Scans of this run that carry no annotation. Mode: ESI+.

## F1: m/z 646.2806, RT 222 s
185.0773  19%, 277.0145  14%, 295.0264  11%, 336.0910  30%,
337.0389  6%, 337.0930  6%, 542.2662  5%, 602.2892  100%,
603.2932  39%, 604.2897  11%

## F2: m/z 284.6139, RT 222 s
119.0572  33%, 127.0060  55%, 133.0754  30%, 145.0769  31%,
159.0934  29%, 169.0800  31%, 173.1105  27%, 185.0773  100%,
269.1750  32%, 277.0132  54%

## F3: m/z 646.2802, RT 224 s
185.0774  19%, 277.0137  15%, 295.0257  13%, 336.0912  33%,
337.0354  6%, 337.0944  6%, 542.2703  7%, 602.2896  100%,
603.2927  42%, 604.2891  12%

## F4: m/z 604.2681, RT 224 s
95.0305  19%, 154.1108  78%, 198.1043  76%, 201.0732  52%,
202.0785  16%, 245.0672  100%, 246.0732  34%, 305.1614  29%,
339.1375  33%, 560.2723  31%

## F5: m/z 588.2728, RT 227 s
185.0776  25%, 277.0138  27%, 295.0252  18%, 305.1599  8%,
336.0910  45%, 337.0935  9%, 526.2712  6%, 544.2815  100%,
545.2853  38%, 546.2834  10%

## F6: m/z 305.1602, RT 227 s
93.0415  11%, 105.0401  12%, 119.0563  19%, 131.0561  10%,
133.0751  15%, 145.0770  17%, 159.0934  11%, 161.0366  15%,
169.0808  10%, 305.1603  100%

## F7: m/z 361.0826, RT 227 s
227.0523  7%, 255.0504  21%, 259.0448  13%, 273.0617  31%,
274.0665  5%, 283.0461  23%, 301.0580  100%, 302.0629  16%,
304.0446  5%, 359.2069  6%

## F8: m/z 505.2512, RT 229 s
86.0289  13%, 130.0243  35%, 176.0117  12%, 176.0493  31%,
218.0274  36%, 220.0425  99%, 246.0238  25%, 264.0349  94%,
265.0361  15%, 281.0635  100%

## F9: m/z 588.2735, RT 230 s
185.0779  19%, 277.0142  21%, 280.0790  7%, 295.0247  18%,
336.0907  40%, 337.0933  13%, 544.2814  100%, 545.2845  32%,
546.2831  7%, 588.2739  7%

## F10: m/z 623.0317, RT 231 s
393.9640  15%, 413.9702  11%, 415.9659  11%, 455.9823  16%,
475.9881  18%, 477.9855  31%, 540.0035  85%, 541.0071  9%,
558.0154  26%, 623.0319  100%

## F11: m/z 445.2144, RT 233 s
179.0102  5%, 229.1382  3%, 289.1639  24%, 290.1673  6%,
339.1833  5%, 385.1893  22%, 386.1930  7%, 397.1854  3%,
399.2063  9%, 445.2131  100%

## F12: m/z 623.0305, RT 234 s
127.0055  11%, 187.0331  21%, 393.9653  15%, 455.9813  13%,
477.9854  22%, 540.0045  56%, 558.0151  18%, 578.3238  100%,
579.3283  31%, 623.0312  72%

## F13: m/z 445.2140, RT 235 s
179.0100  8%, 229.1393  5%, 289.1645  30%, 290.1676  5%,
339.1825  8%, 355.1757  4%, 385.1909  36%, 386.1948  9%,
399.2050  9%, 445.2141  100%

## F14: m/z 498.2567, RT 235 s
95.0302  6%, 109.0347  13%, 110.0429  28%, 154.0266  5%,
166.0275  7%, 218.0763  5%, 228.0620  6%, 246.0712  100%,
247.0741  17%, 436.2541  10%

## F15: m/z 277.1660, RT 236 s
93.0394  15%, 105.0409  16%, 109.0361  44%, 121.0740  100%,
123.0533  84%, 139.0865  34%, 173.1107  27%, 213.1450  30%,
231.1567  42%, 277.1654  16%

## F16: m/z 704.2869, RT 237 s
154.1095  100%, 170.1072  51%, 198.1041  83%, 201.0738  45%,
245.0672  58%, 371.1717  38%, 373.1894  65%, 375.1454  36%,
375.2062  63%, 377.1830  98%

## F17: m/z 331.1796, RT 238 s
109.0724  12%, 161.0729  11%, 171.0589  17%, 203.0875  100%,
204.0904  11%, 215.0887  14%, 269.1755  10%, 287.1874  16%,
315.1833  14%, 331.1802  23%

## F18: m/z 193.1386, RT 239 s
79.0222  15%, 81.0373  17%, 91.0233  47%, 93.0391  93%,
105.0151  15%, 105.0407  50%, 107.0569  92%, 119.0584  39%,
133.0745  48%, 135.0914  100%

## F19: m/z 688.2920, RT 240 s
185.0773  23%, 277.0141  15%, 295.0258  10%, 336.0911  32%,
337.0386  17%, 337.0935  6%, 584.2782  6%, 644.3000  100%,
645.3033  43%, 646.3029  12%

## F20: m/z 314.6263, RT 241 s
105.0411  20%, 125.9977  30%, 127.0060  29%, 131.0592  22%,
133.0755  19%, 185.0776  100%, 186.0846  26%, 203.0877  81%,
249.0174  28%, 277.0137  58%

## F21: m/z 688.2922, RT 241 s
185.0780  22%, 277.0145  12%, 295.0262  9%, 336.0911  30%,
337.0378  16%, 387.2084  8%, 584.2787  7%, 644.3018  100%,
645.3031  43%, 646.3042  14%

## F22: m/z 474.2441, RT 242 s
93.0393  7%, 107.0564  12%, 135.0907  9%, 175.0164  7%,
177.0335  9%, 220.0424  100%, 221.0466  14%, 266.0511  88%,
267.0544  13%, 268.0659  8%

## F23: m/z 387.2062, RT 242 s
93.0388  2%, 107.0592  1%, 133.0746  1%, 179.0108  19%,
231.1553  12%, 232.1580  1%, 327.1794  3%, 341.1969  10%,
342.1973  2%, 387.2062  100%

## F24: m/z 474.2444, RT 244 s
93.0394  11%, 107.0561  16%, 135.0898  14%, 189.1427  10%,
220.0423  94%, 221.0452  13%, 266.0507  100%, 267.0565  21%,
415.1376  33%, 433.1480  44%

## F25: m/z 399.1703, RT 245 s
121.0746  4%, 130.0236  4%, 145.0742  4%, 174.9786  49%,
247.1502  100%, 248.1534  13%, 357.1940  7%, 399.1687  11%

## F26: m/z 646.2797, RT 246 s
95.0299  24%, 154.1100  100%, 170.1065  19%, 198.1041  68%,
201.0735  49%, 202.0798  13%, 245.0664  64%, 246.0729  14%,
602.2899  14%, 646.2799  18%

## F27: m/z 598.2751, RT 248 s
109.0349  8%, 110.0427  19%, 166.0278  5%, 228.0596  4%,
246.0713  100%, 247.0742  15%, 434.2374  11%, 494.2591  12%,
495.2652  4%, 554.2831  8%

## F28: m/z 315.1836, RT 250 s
107.0574  27%, 127.0065  45%, 131.0604  35%, 133.0739  26%,
145.0767  26%, 147.0568  27%, 185.0773  69%, 186.0852  25%,
203.0867  100%, 277.0138  50%

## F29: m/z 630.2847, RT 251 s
185.0777  24%, 277.0141  24%, 295.0259  9%, 319.1770  11%,
336.0901  43%, 337.0382  13%, 337.0954  8%, 586.2933  100%,
587.2966  42%, 588.2941  11%

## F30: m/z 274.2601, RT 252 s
70.0310  3%, 88.0443  10%, 102.0618  4%, 106.0574  9%,
212.2184  1%, 230.2311  3%, 256.2483  17%, 257.2514  3%,
274.2598  100%

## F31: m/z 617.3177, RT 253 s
70.0311  58%, 112.0583  52%, 206.0621  13%, 248.0879  27%,
265.1145  11%, 513.3026  15%, 540.0042  13%, 573.3258  100%,
574.3300  35%, 575.3322  7%

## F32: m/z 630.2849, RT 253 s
185.0776  26%, 277.0142  23%, 295.0251  9%, 336.0904  43%,
337.0385  12%, 337.0904  7%, 526.2732  6%, 586.2939  100%,
587.2957  31%, 588.2960  10%

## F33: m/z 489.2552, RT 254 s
130.0237  35%, 174.0328  18%, 176.0492  35%, 218.0268  40%,
220.0427  90%, 246.0238  18%, 264.0355  100%, 265.0391  16%,
281.0631  92%, 282.0659  14%

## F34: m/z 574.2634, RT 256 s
133.0753  12%, 187.1279  6%, 220.0423  53%, 221.0458  6%,
248.0398  5%, 266.0512  100%, 267.0553  15%, 268.0658  10%,
454.2176  6%, 514.2403  10%

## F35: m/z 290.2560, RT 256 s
88.0438  22%, 118.0573  8%, 133.0753  6%, 145.0766  10%,
149.0701  10%, 159.0922  9%, 242.2318  100%, 243.2330  20%,
271.1906  8%, 290.2556  38%

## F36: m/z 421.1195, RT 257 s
93.0406  9%, 105.0411  10%, 145.0764  7%, 147.0586  8%,
147.0926  14%, 283.1930  8%, 359.2060  10%, 419.1875  8%,
419.2341  14%, 421.1195  100%

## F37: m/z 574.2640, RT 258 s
105.0413  6%, 133.0748  12%, 187.1283  7%, 220.0425  59%,
221.0473  9%, 266.0518  100%, 267.0554  11%, 268.0670  12%,
454.2175  7%, 514.2388  11%

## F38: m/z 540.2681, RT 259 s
95.0297  5%, 109.0348  12%, 110.0424  28%, 166.0273  7%,
218.0754  5%, 228.0592  5%, 246.0713  100%, 247.0744  16%,
436.2526  11%, 496.2758  5%

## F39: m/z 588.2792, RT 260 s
95.0299  18%, 154.1099  89%, 198.1040  62%, 201.0737  46%,
234.0597  26%, 245.0664  42%, 280.0676  100%, 528.2537  24%,
544.2801  16%, 588.2735  34%

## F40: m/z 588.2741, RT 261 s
95.0299  28%, 154.1100  100%, 170.1064  16%, 198.1044  74%,
201.0732  50%, 245.0665  50%, 280.0679  24%, 301.0197  21%,
551.2224  17%, 588.2730  23%

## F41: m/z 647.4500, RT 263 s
333.1928  12%, 335.2090  100%, 336.2120  23%

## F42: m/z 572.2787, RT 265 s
185.0777  31%, 249.0175  8%, 264.0834  18%, 277.0141  41%,
336.0909  52%, 337.0936  11%, 469.2105  12%, 528.2863  100%,
529.2894  36%, 530.2877  10%

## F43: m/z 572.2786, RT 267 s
185.0775  30%, 220.0790  23%, 264.0832  18%, 277.0133  39%,
336.0909  57%, 469.2102  12%, 528.2856  100%, 529.2883  35%,
529.3602  38%, 530.3634  13%

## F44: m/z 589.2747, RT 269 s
130.0237  19%, 133.0755  10%, 176.0490  15%, 218.0270  15%,
220.0428  52%, 246.0240  10%, 264.0354  66%, 265.0390  10%,
281.0630  100%, 282.0666  16%

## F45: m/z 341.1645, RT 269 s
105.0406  25%, 119.0584  31%, 127.0117  29%, 133.0750  100%,
145.0769  47%, 152.9946  42%, 155.0104  90%, 159.0932  22%,
173.1109  21%, 187.1279  28%

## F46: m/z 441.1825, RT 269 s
105.0405  5%, 135.0900  4%, 149.0724  5%, 174.9784  43%,
210.0202  5%, 289.1642  100%, 290.1689  14%, 425.2245  29%,
426.2282  6%, 441.1812  16%

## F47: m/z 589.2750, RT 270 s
130.0236  22%, 133.0758  14%, 176.0498  18%, 218.0267  18%,
220.0426  54%, 237.0706  9%, 246.0238  10%, 264.0350  73%,
281.0633  100%, 282.0664  14%

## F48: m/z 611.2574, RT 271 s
259.0538  100%, 260.0563  13%, 302.9989  17%, 331.1760  30%,
343.2165  10%, 467.1931  9%, 507.2440  8%, 567.2636  55%,
568.2675  20%, 569.2703  6%

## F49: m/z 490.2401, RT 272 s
178.0282  43%, 179.0317  5%, 180.0434  6%, 196.0406  5%,
224.0375  100%, 225.0412  10%, 427.2494  12%, 428.2537  5%,
487.2724  9%, 488.2749  5%

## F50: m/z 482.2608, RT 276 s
109.0349  13%, 110.0429  26%, 159.0685  36%, 166.0275  8%,
188.0504  38%, 246.0712  100%, 247.0748  15%, 252.1598  9%,
310.1684  19%, 438.2700  12%

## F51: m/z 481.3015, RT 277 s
110.0424  24%, 159.0690  21%, 188.0508  19%, 246.0717  69%,
247.0747  10%, 310.1686  10%, 359.1761  13%, 419.1981  66%,
420.2005  16%, 479.2208  100%

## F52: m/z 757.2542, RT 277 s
189.1441  37%, 283.0108  100%, 284.0143  24%, 285.0273  20%,
389.1904  19%, 429.0552  23%, 437.1863  32%, 575.5030  31%,
579.1307  18%, 597.1366  36%

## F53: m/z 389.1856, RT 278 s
105.0407  3%, 119.0584  3%, 121.0737  6%, 133.0749  4%,
145.0764  3%, 187.1279  3%, 329.1612  52%, 330.1647  9%,
345.1947  5%, 389.1854  100%

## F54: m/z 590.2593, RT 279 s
133.0752  8%, 174.0332  5%, 218.0274  15%, 220.0425  27%,
236.0385  8%, 264.0362  28%, 265.0388  5%, 282.0475  100%,
283.0505  15%

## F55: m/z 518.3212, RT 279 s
86.0648  4%, 104.0779  22%, 124.9729  6%, 184.0526  100%,
185.0558  6%, 500.3093  5%, 518.3209  16%

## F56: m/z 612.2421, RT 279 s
259.0569  14%, 260.0378  100%, 261.0422  17%, 317.1004  39%,
331.1767  21%, 337.2639  36%, 567.3052  24%, 568.2492  55%,
568.3041  13%, 569.2501  20%

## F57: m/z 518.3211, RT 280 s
86.0651  5%, 95.0550  4%, 104.0779  22%, 124.9731  7%,
184.0525  100%, 185.0558  6%, 266.0510  4%, 337.2633  65%,
338.2666  7%, 518.3205  12%

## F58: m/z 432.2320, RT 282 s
150.0312  7%, 178.0285  65%, 179.0319  8%, 180.0436  4%,
196.0405  8%, 224.0378  100%, 225.0410  13%

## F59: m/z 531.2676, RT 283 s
130.0239  32%, 174.0335  15%, 176.0492  31%, 218.0269  34%,
220.0426  91%, 246.0235  16%, 264.0356  97%, 265.0391  14%,
281.0632  100%, 282.0664  15%

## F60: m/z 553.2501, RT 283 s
259.0537  100%, 260.0570  13%, 273.1683  4%, 302.9980  7%,
409.1924  5%, 449.2357  10%, 509.2589  29%, 510.2618  10%

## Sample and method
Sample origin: Chroogomphus ochraceus
MS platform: impact HD
Material: mushroom fruiting body tissue
Extract: methanol
Setting: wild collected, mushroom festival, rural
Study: Mount Pisgah Mushrooms 2019 Samples
